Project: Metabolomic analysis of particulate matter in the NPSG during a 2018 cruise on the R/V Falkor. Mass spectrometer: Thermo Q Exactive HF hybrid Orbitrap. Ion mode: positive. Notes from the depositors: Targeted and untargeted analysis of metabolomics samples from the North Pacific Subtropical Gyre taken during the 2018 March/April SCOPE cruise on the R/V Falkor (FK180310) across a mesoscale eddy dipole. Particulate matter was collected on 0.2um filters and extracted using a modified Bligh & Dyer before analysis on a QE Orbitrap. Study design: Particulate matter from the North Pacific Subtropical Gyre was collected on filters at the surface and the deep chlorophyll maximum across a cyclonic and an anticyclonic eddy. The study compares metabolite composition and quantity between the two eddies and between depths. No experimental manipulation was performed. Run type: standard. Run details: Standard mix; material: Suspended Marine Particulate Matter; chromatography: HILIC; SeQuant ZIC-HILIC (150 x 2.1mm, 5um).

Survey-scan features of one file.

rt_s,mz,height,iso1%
3,72.058,3.5e4,-
3,211.206,1.8e4,-
3,179.070,1.6e4,-
10,267.121,8.6e4,-
12,219.174,8.6e4,-
12,150.027,6.6e4,-
14,101.079,4.9e4,-
15,85.065,8.2e4,-
15,154.123,6.2e4,-
15,71.050,5.3e4,-
15,212.074,5.1e4,-
15,159.117,4.6e4,-
17,213.160,5.3e4,-
18,357.098,9.2e4,-
19,278.211,6.3e4,-
19,281.138,5.6e4,-
19,220.154,5.2e4,-
19,331.175,5.0e4,-
19,105.066,4.3e4,-
21,183.113,4.7e4,-
22,337.205,5.2e4,-
22,126.078,5.0e4,-
22,304.212,4.9e4,-
22,114.055,4.3e4,-
22,309.168,4.2e4,-
23,313.996,7.9e4,-
23,192.102,6.0e4,-
23,128.107,5.4e4,-
23,218.103,5.0e4,-
23,85.029,4.9e4,-
23,165.102,4.3e4,-
24,289.164,4.8e4,-
24,339.180,4.5e4,-
24,237.185,4.2e4,-
26,165.071,4.1e4,-
27,346.186,5.1e4,-
27,335.189,5.0e4,-
27,226.107,5.0e4,-
27,90.055,4.0e4,-
28,222.170,5.8e4,-
28,106.065,5.4e4,-
28,434.238,4.8e4,-
28,72.045,3.9e4,-
29,159.117,6.9e4,-
29,115.087,5.4e4,-
29,297.050,4.9e4,-
29,408.259,4.2e4,-
29,164.082,4.1e4,-
30,231.159,4.8e4,-
31,161.132,5.8e4,-
31,212.074,4.8e4,-
31,125.090,4.3e4,-
34,240.123,5.7e4,-
34,271.190,5.4e4,-
34,122.105,5.3e4,-
34,145.086,4.6e4,-
34,134.071,4.4e4,-
35,236.149,5.0e4,-
35,243.159,4.8e4,-
35,199.169,4.8e4,-
35,205.122,4.6e4,-
35,187.945,4.4e4,-
36,335.189,4.6e4,-
36,184.097,3.9e4,-
37,143.082,5.3e4,-
37,96.056,4.8e4,-
37,225.123,4.4e4,-
37,114.055,3.9e4,-
38,212.136,4.8e4,-
38,198.149,4.7e4,-
38,102.022,4.0e4,-
39,221.153,4.8e4,-
40,137.071,4.9e4,-
41,300.180,3.8e4,-
42,286.165,5.1e4,-
43,243.207,5.1e4,-
44,265.143,4.1e4,-
45,330.191,3.9e4,-
46,329.196,5.0e4,-
46,85.029,3.9e4,-
47,378.249,5.8e4,-
47,199.169,4.1e4,-
48,332.170,5.5e4,-
49,163.133,5.1e4,-
49,360.238,4.9e4,-
49,259.154,4.7e4,-
49,335.189,4.4e4,-
49,223.169,4.2e4,-
50,73.532,5.5e4,-
50,97.040,5.1e4,-
51,234.185,8.5e4,-
51,96.045,5.8e4,-
51,135.102,5.7e4,-
51,352.233,5.2e4,-
51,105.045,4.6e4,-
51,340.197,4.5e4,-
51,240.123,4.4e4,-
51,125.091,4.3e4,-
52,434.238,4.8e4,-
52,114.055,4.7e4,-
52,188.092,4.5e4,-
52,232.191,6.1e4,-
52,265.143,5.8e4,-
52,117.102,5.5e4,-
52,110.105,5.0e4,-
52,346.186,4.8e4,-
52,193.134,4.8e4,-
52,237.185,4.6e4,-
52,450.270,4.5e4,-
52,188.942,4.4e4,-
52,316.212,4.2e4,-
53,101.079,5.4e4,-
54,83.086,6.2e4,-
54,106.065,5.2e4,-
54,97.102,5.1e4,-
54,281.138,5.0e4,-
54,126.091,4.9e4,-
54,266.007,4.2e4,-
55,73.065,7.6e4,-
55,295.190,5.8e4,-
55,308.207,5.7e4,-
55,186.160,5.2e4,-
57,85.029,5.2e4,-
58,299.185,5.8e4,-
58,337.205,5.2e4,-
58,271.190,5.0e4,-
59,273.170,6.1e4,-
59,193.142,6.0e4,-
59,340.197,5.8e4,-
59,183.113,5.7e4,-
59,205.122,5.0e4,-
59,244.118,4.9e4,-
60,302.160,9.3e4,-
60,138.100,6.2e4,-
60,272.149,5.9e4,-
60,422.238,5.8e4,-
60,153.102,5.7e4,-
60,225.123,5.5e4,-
60,408.259,5.3e4,-
60,150.103,5.0e4,-
60,243.159,4.8e4,-
60,259.154,4.6e4,-
61,378.248,5.0e4,-
61,304.212,4.4e4,-
62,71.050,5.1e4,-
62,138.066,4.6e4,-
63,83.050,7.7e4,-
63,329.196,5.0e4,-
63,352.233,4.5e4,-
63,105.074,4.5e4,-
63,110.068,4.3e4,-
63,289.164,5.2e4,-
63,366.373,4.7e4,-
63,399.394,4.4e4,-
64,331.175,5.8e4,-
64,308.207,5.2e4,-
64,126.078,5.1e4,-
64,227.200,4.8e4,-
64,183.161,4.8e4,-
65,110.105,4.8e4,-
65,295.153,4.1e4,-
66,164.107,6.0e4,-
66,396.223,5.9e4,-
66,195.088,5.0e4,-
66,114.055,4.6e4,-
66,316.212,4.5e4,-
66,140.107,3.9e4,-
67,235.132,5.9e4,-
67,228.159,4.8e4,-
67,90.055,4.8e4,-
68,199.169,4.9e4,-
69,187.144,5.9e4,-
69,226.107,5.5e4,-
69,137.071,5.0e4,-
69,424.254,5.0e4,-
69,228.232,4.6e4,-
69,226.144,4.0e4,-
70,392.287,5.9e4,-
70,135.102,5.0e4,-
71,140.079,5.3e4,-
71,97.102,4.5e4,-
72,220.154,4.8e4,-
73,125.045,4.7e4,-
73,105.045,4.2e4,-
73,339.180,4.0e4,-
73,281.267,3.8e4,-
74,199.181,5.5e4,-
74,230.175,4.7e4,-
74,338.180,4.3e4,-
74,301.126,5.4e4,-
74,340.196,5.1e4,-
74,223.169,5.0e4,-
74,105.954,4.0e4,-
75,138.099,5.0e4,-
75,117.102,4.6e4,-
76,102.022,5.1e4,-
77,114.066,8.3e4,-
77,154.097,7.1e4,-
77,193.109,5.7e4,-
77,138.066,5.4e4,-
